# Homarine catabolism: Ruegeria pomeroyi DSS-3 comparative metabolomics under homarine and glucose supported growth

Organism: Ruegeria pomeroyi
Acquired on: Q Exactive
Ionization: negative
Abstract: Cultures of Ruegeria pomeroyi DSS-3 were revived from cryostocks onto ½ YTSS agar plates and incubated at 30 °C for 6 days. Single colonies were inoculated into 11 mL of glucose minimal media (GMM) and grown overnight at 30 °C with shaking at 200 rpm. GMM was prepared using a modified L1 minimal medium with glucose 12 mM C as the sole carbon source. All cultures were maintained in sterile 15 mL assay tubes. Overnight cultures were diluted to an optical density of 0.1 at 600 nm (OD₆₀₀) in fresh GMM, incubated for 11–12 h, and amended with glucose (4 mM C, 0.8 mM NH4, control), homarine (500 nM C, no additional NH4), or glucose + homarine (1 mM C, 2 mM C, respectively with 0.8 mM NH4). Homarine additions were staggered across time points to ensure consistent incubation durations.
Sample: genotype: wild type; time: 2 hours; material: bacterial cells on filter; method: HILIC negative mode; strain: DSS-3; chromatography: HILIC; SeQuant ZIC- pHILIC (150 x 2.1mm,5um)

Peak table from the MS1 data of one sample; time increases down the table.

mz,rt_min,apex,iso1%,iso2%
239.1400,8.26,5.6e4,-,-
199.0619,8.26,5.2e4,-,-
146.0239,8.28,4.9e4,-,-
115.0025,8.28,4.8e4,-,-
314.8488,8.29,6.3e4,-,-
134.9721,8.29,5.9e4,-,-
392.8262,8.29,4.7e4,-,-
142.9163,8.31,4.2e5,-,-
61.0165,8.31,1.3e5,-,-
411.8365,8.32,4.1e4,-,-
174.9540,8.34,1.7e5,-,-
194.9394,8.34,1.6e5,-,-
313.9312,8.34,7.9e4,-,-
221.1543,8.34,4.5e4,-,-
226.8752,8.34,3.8e4,-,-
155.9461,8.36,8.4e4,-,-
370.8686,8.36,4.5e4,-,-
310.9022,8.37,2.1e5,-,-
233.9240,8.37,6.7e4,-,-
156.9432,8.37,4.8e4,-,-
151.0252,8.37,4.4e4,-,-
312.8991,8.37,3.8e4,-,-
173.9568,8.39,2.3e5,18,-
235.9534,8.39,1.1e5,-,-
128.0091,8.39,9.2e4,-,-
178.8146,8.39,5.8e4,-,-
257.7335,8.39,5.2e4,-,-
311.9016,8.39,4.9e4,-,-
292.8917,8.41,1.4e5,-,-
259.7316,8.41,6.3e4,-,-
61.0048,8.41,4.4e4,-,-
176.8166,8.41,3.9e4,-,-
160.9536,8.41,3.7e4,-,-
116.9274,8.42,1.3e5,-,-
230.9163,8.42,5.2e4,-,-
234.9215,8.42,4.8e4,-,-
139.9745,8.42,4.2e4,-,-
194.9054,8.44,1.4e5,-,-
213.7836,8.44,7.1e4,-,-
123.9010,8.44,6.5e4,-,-
268.9017,8.44,5.6e4,-,-
211.7859,8.44,5.6e4,-,-
215.7810,8.44,5.4e4,-,-
364.8894,8.46,1.4e5,-,-
92.9267,8.46,1.1e5,-,-
289.9087,8.46,6.0e4,-,-
115.0389,8.46,4.3e4,-,-
61.0359,8.47,9.5e4,-,-
61.0180,8.47,7.1e4,-,-
366.8866,8.52,7.1e4,-,-
134.0350,8.53,1.8e5,-,-
74.0236,8.53,1.0e5,-,-
165.0774,8.53,6.4e4,-,-
133.0590,8.53,5.1e4,-,-
127.0503,8.53,4.8e4,-,-
180.0519,8.53,4.7e4,-,-
135.0554,8.53,4.6e4,-,-
190.0729,8.53,4.4e4,-,-
192.1024,8.53,4.0e4,-,-
124.0505,8.55,1.1e5,-,-
67.0289,8.55,6.1e4,-,-
119.0240,8.55,5.5e4,-,-
123.0189,8.55,3.7e4,-,-
152.0456,8.57,5.3e4,-,-
119.0603,8.57,3.6e4,-,-
61.0258,8.57,3.5e4,-,-
210.9376,8.58,5.9e4,-,-
191.0932,8.58,4.2e4,-,-
61.0168,8.60,1.8e5,-,-
72.0079,8.60,4.8e4,-,-
334.1258,8.61,2.0e5,23,-
108.0385,8.61,3.9e4,-,-
87.0188,8.61,3.8e4,-,-
178.0866,8.65,3.6e4,-,-
117.0181,8.68,8.7e4,-,-
150.8858,8.68,5.3e4,-,-
138.0299,8.69,6.3e4,-,-
162.0777,8.69,5.6e4,-,-
154.0420,8.69,5.3e4,-,-
94.9239,8.71,4.0e5,-,-
92.0241,8.71,2.9e5,-,-
171.0668,8.71,2.9e5,-,-
130.0400,8.71,2.9e5,-,-
134.0350,8.71,2.7e5,-,-
118.0400,8.71,2.6e5,-,-
133.0509,8.71,2.6e5,-,-
131.0354,8.71,2.6e5,-,-
163.0618,8.71,2.4e5,-,-
147.0667,8.71,2.0e5,-,-
122.0349,8.71,1.9e5,-,-
116.0706,8.71,1.4e5,-,-
124.0505,8.71,1.3e5,-,-
107.0239,8.71,1.3e5,-,-
198.0781,8.71,1.3e5,-,-
78.9657,8.71,1.1e5,-,-
175.0618,8.71,1.1e5,-,-
177.0773,8.71,1.1e5,-,-
172.0622,8.71,9.2e4,-,-
121.0397,8.71,8.3e4,-,-
116.0243,8.71,8.1e4,-,-
